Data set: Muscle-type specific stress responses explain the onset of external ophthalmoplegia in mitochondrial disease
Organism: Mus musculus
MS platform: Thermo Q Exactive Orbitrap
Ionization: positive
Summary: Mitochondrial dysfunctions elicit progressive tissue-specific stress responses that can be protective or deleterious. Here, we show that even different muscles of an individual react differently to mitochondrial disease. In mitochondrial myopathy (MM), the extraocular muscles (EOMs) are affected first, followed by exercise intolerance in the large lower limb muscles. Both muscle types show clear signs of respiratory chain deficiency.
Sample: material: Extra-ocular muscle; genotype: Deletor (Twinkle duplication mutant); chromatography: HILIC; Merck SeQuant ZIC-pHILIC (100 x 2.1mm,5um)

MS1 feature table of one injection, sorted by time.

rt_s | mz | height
638 | 126.060 | 8.4e5
638 | 251.050 | 8.3e5
638 | 126.013 | 7.4e5
638 | 687.096 | 5.8e5
638 | 86.096 | 5.8e5
638 | 84.064 | 4.1e5
638 | 283.110 | 3.6e5
639 | 768.121 | 2.1e6
639 | 697.101 | 1.6e6
639 | 395.073 | 1.4e6
639 | 598.099 | 1.3e6
639 | 562.082 | 1.3e6
639 | 634.593 | 1.2e6
639 | 633.153 | 9.6e5
639 | 473.085 | 9.1e5
639 | 723.113 | 8.0e5
639 | 55.673 | 7.9e5
639 | 605.173 | 6.2e5
639 | 697.602 | 5.8e5
639 | 69.563 | 5.1e5
640 | 125.000 | 2.1e6
640 | 454.094 | 1.2e6
640 | 64.526 | 1.1e6
640 | 58.065 | 1.1e6
640 | 252.035 | 1.0e6
640 | 508.139 | 9.6e5
640 | 635.592 | 8.5e5
640 | 58.064 | 5.9e5
640 | 768.620 | 5.6e5
640 | 704.123 | 5.4e5
640 | 383.124 | 4.9e5
640 | 57.565 | 4.6e5
640 | 630.073 | 4.3e5
640 | 59.073 | 4.0e5
640 | 69.562 | 3.8e5
640 | 255.028 | 3.5e5
640 | 257.669 | 3.1e5
641 | 127.019 | 2.1e6
641 | 258.001 | 1.1e6
641 | 705.613 | 9.1e5
641 | 80.964 | 6.8e5
641 | 515.213 | 5.8e5
642 | 751.094 | 1.8e6
642 | 698.099 | 7.8e5
642 | 394.079 | 7.5e5
642 | 770.116 | 6.9e5
643 | 253.040 | 1.2e6
643 | 127.028 | 7.1e5
643 | 126.011 | 4.9e5
643 | 128.021 | 4.9e5
646 | 126.059 | 8.6e5
646 | 187.038 | 7.5e5
648 | 590.113 | 1.2e6
648 | 634.130 | 6.8e5
649 | 382.105 | 1.8e6
649 | 433.105 | 1.7e6
649 | 132.105 | 1.3e6
650 | 638.189 | 1.5e6
654 | 115.050 | 9.4e5
655 | 656.354 | 2.0e6
655 | 87.055 | 8.3e5
656 | 69.045 | 5.9e5
658 | 540.284 | 1.9e6
658 | 361.165 | 1.6e6
660 | 534.230 | 1.3e6
661 | 272.091 | 7.8e5
662 | 186.106 | 8.7e5
663 | 343.164 | 1.2e6
663 | 101.071 | 1.1e6
663 | 191.066 | 7.4e5
664 | 110.027 | 1.9e6
664 | 129.066 | 1.7e6
665 | 57.045 | 1.9e6
668 | 273.075 | 1.4e6
668 | 132.049 | 1.3e6
668 | 171.076 | 1.1e6
669 | 406.202 | 1.4e6
670 | 315.142 | 1.5e6
671 | 116.107 | 9.7e5
672 | 132.198 | 9.9e5
674 | 158.045 | 1.6e6
674 | 131.916 | 1.4e6
674 | 384.114 | 8.8e5
674 | 195.123 | 6.3e5
674 | 112.087 | 3.3e5
675 | 56.050 | 3.0e5
676 | 319.120 | 9.4e5
676 | 358.183 | 5.9e5
676 | 228.196 | 3.9e5
676 | 251.185 | 2.7e5
677 | 148.097 | 8.1e5
677 | 147.096 | 6.0e5
677 | 58.065 | 4.1e5
677 | 86.096 | 2.9e5
678 | 198.087 | 1.1e6
678 | 202.180 | 7.0e5
678 | 194.118 | 5.5e5
678 | 97.991 | 3.9e5
678 | 332.562 | 2.5e5
679 | 228.111 | 9.7e5
